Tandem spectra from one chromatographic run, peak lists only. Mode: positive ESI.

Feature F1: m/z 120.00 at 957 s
```text
(50.0155,36)
(51.0233,39)
(53.0025,15)
(53.0389,42)
(55.0181,17)
(55.0545,52)
(56.0498,8)
(58.0290,20)
(58.0654,62)
(59.0494,47)
(59.0606,14)
(59.0732,46)
(60.0446,35)
(62.9292,11)
(65.0023,9)
(65.0387,46)
(67.0543,52)
(69.0335,12)
(69.0699,20)
(77.0409,16)
(79.0590,48)
(81.0772,32)
(91.0594,100)
(93.0741,24)
(94.0456,8)
(95.0534,60)
(95.0898,13)
(98.9875,37)
(100.0790,43)
(103.0565,21)
(105.0347,54)
(105.0459,44)
(105.0711,26)
(107.0868,8)
(115.0542,10)
(118.0862,39)
```

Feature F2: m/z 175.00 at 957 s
```text
(51.0233,41)
(53.0389,37)
(55.0545,79)
(57.0701,45)
(62.9292,40)
(63.0231,22)
(65.0387,59)
(67.0543,49)
(69.0699,49)
(77.0409,26)
(79.0590,51)
(81.0772,68)
(83.0930,97)
(91.0594,100)
(93.0741,60)
(95.0534,53)
(95.0898,62)
(100.1154,39)
(105.0347,60)
(105.0459,33)
(105.0711,61)
(107.0867,50)
(109.1012,33)
(115.0542,44)
(118.0862,26)
(119.0491,25)
(119.0855,60)
(121.0648,44)
(121.1012,34)
(128.0620,23)
(131.0855,21)
(133.1012,30)
(137.0597,24)
(138.9927,52)
(140.9908,23)
(145.1012,21)
```

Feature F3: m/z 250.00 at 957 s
```text
(53.0389,39)
(55.0545,52)
(57.0701,64)
(59.0606,26)
(65.0387,41)
(67.0543,48)
(69.0699,42)
(71.0855,26)
(77.0409,42)
(79.0590,48)
(81.0772,59)
(83.0930,32)
(91.0594,99)
(93.0741,42)
(95.0534,48)
(95.0898,73)
(105.0459,29)
(105.0711,32)
(107.0867,33)
(109.1012,52)
(115.0542,52)
(119.0855,28)
(121.0648,100)
(121.1012,39)
(123.1168,25)
(128.0620,43)
(133.1011,25)
(135.1167,23)
(152.0621,35)
(159.1168,24)
(165.0699,41)
(167.0855,47)
(178.0779,22)
(195.0804,35)
(219.1743,42)
(223.0753,32)
```

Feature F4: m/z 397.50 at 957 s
```text
(53.0389,3)
(55.0545,8)
(57.0338,4)
(57.0701,5)
(59.0606,100)
(67.0543,7)
(69.0699,7)
(77.0409,3)
(79.0590,9)
(81.0772,9)
(91.0594,12)
(93.0741,4)
(95.0534,4)
(95.0898,5)
(98.9875,8)
(99.0838,4)
(105.0347,3)
(105.0711,7)
(107.0867,3)
(109.1012,4)
(114.0914,5)
(119.0855,6)
(128.0620,4)
(128.9534,3)
(152.0621,7)
(157.1223,3)
(165.0699,10)
(176.0620,6)
(178.0778,8)
(187.1328,4)
(223.0753,14)
(233.0596,9)
(251.0701,6)
(251.1064,5)
(333.1036,3)
(362.3261,3)
```

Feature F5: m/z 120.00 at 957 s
```text
(50.0155,41)
(51.0233,38)
(53.0025,15)
(53.0389,52)
(55.0181,18)
(55.0545,44)
(58.0290,18)
(58.0654,54)
(59.0494,45)
(59.0606,13)
(59.0732,42)
(60.0446,34)
(62.9292,11)
(65.0023,11)
(65.0387,46)
(66.0465,10)
(67.0543,46)
(69.0336,11)
(69.0700,20)
(77.0409,19)
(79.0590,44)
(81.0772,29)
(91.0594,100)
(93.0741,28)
(94.0456,11)
(95.0534,74)
(95.0898,11)
(98.9875,30)
(100.0791,40)
(103.0565,33)
(105.0347,40)
(105.0459,66)
(105.0711,25)
(115.0542,9)
(117.0699,7)
(118.0862,34)
```

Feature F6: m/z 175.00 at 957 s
```text
(51.0233,49)
(53.0389,41)
(55.0545,86)
(57.0701,46)
(62.9292,27)
(63.0231,21)
(65.0387,59)
(67.0543,46)
(69.0700,45)
(77.0409,26)
(79.0590,50)
(81.0772,64)
(83.0930,86)
(91.0594,100)
(93.0741,65)
(95.0534,56)
(95.0898,61)
(100.1154,36)
(103.0566,24)
(105.0347,52)
(105.0459,36)
(105.0711,59)
(107.0867,51)
(109.1012,32)
(115.0542,42)
(118.0862,23)
(119.0492,23)
(119.0856,54)
(121.0648,42)
(121.1012,38)
(128.0620,22)
(131.0856,20)
(133.1011,28)
(137.0597,23)
(138.9927,54)
(140.9909,25)
```

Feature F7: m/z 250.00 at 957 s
```text
(53.0389,33)
(55.0182,22)
(55.0545,40)
(57.0701,52)
(59.0606,18)
(65.0387,33)
(67.0544,36)
(69.0700,34)
(71.0856,19)
(72.0444,26)
(77.0409,43)
(79.0590,37)
(81.0772,43)
(83.0930,24)
(91.0594,77)
(93.0741,40)
(95.0534,41)
(95.0898,55)
(105.0459,26)
(105.0711,26)
(107.0867,25)
(109.1012,38)
(115.0542,43)
(119.0855,20)
(121.0648,100)
(121.1012,28)
(123.1168,20)
(128.0620,32)
(152.0621,37)
(165.0699,41)
(167.0856,50)
(176.0621,23)
(178.0780,21)
(195.0805,40)
(219.1743,29)
(223.0753,44)
```

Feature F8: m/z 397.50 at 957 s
```text
(53.0389,4)
(55.0545,8)
(57.0338,4)
(57.0702,5)
(59.0606,100)
(67.0544,7)
(69.0700,7)
(77.0409,4)
(79.0590,9)
(81.0772,10)
(91.0594,14)
(93.0741,4)
(95.0535,4)
(95.0898,5)
(98.9875,8)
(99.0838,4)
(105.0348,4)
(105.0711,6)
(109.1012,4)
(114.0914,5)
(115.0542,4)
(119.0856,8)
(128.0621,5)
(128.9535,3)
(152.0621,10)
(165.0699,14)
(176.0621,9)
(178.0778,12)
(187.1329,3)
(195.0805,4)
(223.0753,20)
(224.0787,3)
(233.0596,13)
(251.0702,8)
(251.1065,8)
(362.3262,4)
```

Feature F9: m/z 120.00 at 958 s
```text
(50.0155,45)
(51.0233,36)
(53.0025,13)
(53.0389,60)
(55.0181,19)
(55.0545,36)
(58.0290,14)
(58.0654,48)
(59.0494,40)
(59.0606,10)
(59.0732,36)
(60.0446,28)
(62.9292,10)
(65.0023,9)
(65.0387,41)
(66.0465,9)
(67.0543,36)
(69.0336,7)
(69.0700,17)
(77.0409,20)
(79.0590,40)
(81.0408,8)
(81.0772,25)
(91.0594,100)
(93.0741,28)
(94.0456,12)
(95.0534,86)
(95.0898,9)
(98.9875,26)
(100.0791,27)
(103.0566,38)
(105.0347,29)
(105.0459,64)
(105.0711,23)
(117.0699,7)
(118.0862,29)
```

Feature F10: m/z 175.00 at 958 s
```text
(50.0155,22)
(51.0233,49)
(53.0389,41)
(55.0545,79)
(57.0701,45)
(62.9292,34)
(63.0231,20)
(65.0387,54)
(67.0543,42)
(69.0700,39)
(77.0409,23)
(79.0590,45)
(81.0772,56)
(83.0566,20)
(83.0930,77)
(91.0594,100)
(93.0741,62)
(95.0534,59)
(95.0898,54)
(100.1155,31)
(103.0565,25)
(105.0347,42)
(105.0459,33)
(105.0711,51)
(107.0867,42)
(109.1012,26)
(115.0542,38)
(118.0862,22)
(119.0491,20)
(119.0855,50)
(121.0648,40)
(121.1012,33)
(128.0620,21)
(133.1011,24)
(138.9927,42)
(140.9909,20)
```

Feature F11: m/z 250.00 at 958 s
```text
(51.0233,20)
(53.0389,29)
(55.0181,25)
(55.0545,41)
(57.0701,48)
(65.0387,30)
(67.0543,32)
(69.0699,30)
(72.0444,35)
(77.0409,41)
(79.0590,31)
(81.0772,40)
(83.0930,24)
(89.0657,18)
(91.0594,70)
(93.0741,39)
(95.0534,41)
(95.0898,47)
(105.0459,24)
(105.0711,21)
(107.0867,24)
(109.1012,35)
(115.0542,32)
(119.0855,18)
(121.0648,100)
(121.1011,22)
(123.1168,19)
(128.0620,28)
(152.0621,34)
(165.0699,35)
(167.0855,48)
(176.0620,20)
(178.0780,17)
(195.0804,39)
(219.1743,28)
(223.0752,35)
```

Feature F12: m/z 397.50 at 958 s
```text
(53.0389,4)
(55.0545,8)
(57.0701,5)
(59.0606,100)
(67.0543,7)
(69.0700,7)
(77.0409,4)
(79.0590,9)
(81.0772,9)
(91.0594,15)
(93.0741,4)
(95.0534,5)
(95.0898,6)
(98.9875,8)
(105.0347,5)
(105.0711,7)
(107.0867,3)
(109.1012,4)
(114.0913,5)
(119.0856,17)
(128.0620,4)
(128.9535,4)
(129.0698,3)
(152.0621,12)
(165.0699,15)
(176.0621,10)
(178.0777,14)
(179.0853,3)
(195.0806,5)
(223.0753,23)
(224.0786,4)
(233.0596,15)
(251.0701,10)
(251.1064,9)
(333.1037,4)
(362.3260,6)
```

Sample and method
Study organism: Air samples (PM2.5)
Instrument: Q Exactive HF-X
Material: PM2.5 air particulate
Extract: water (water-soluble organic compounds)
Dataset: MCOH LC-Orbitrap HRMS ESI+ WSOC Dataset
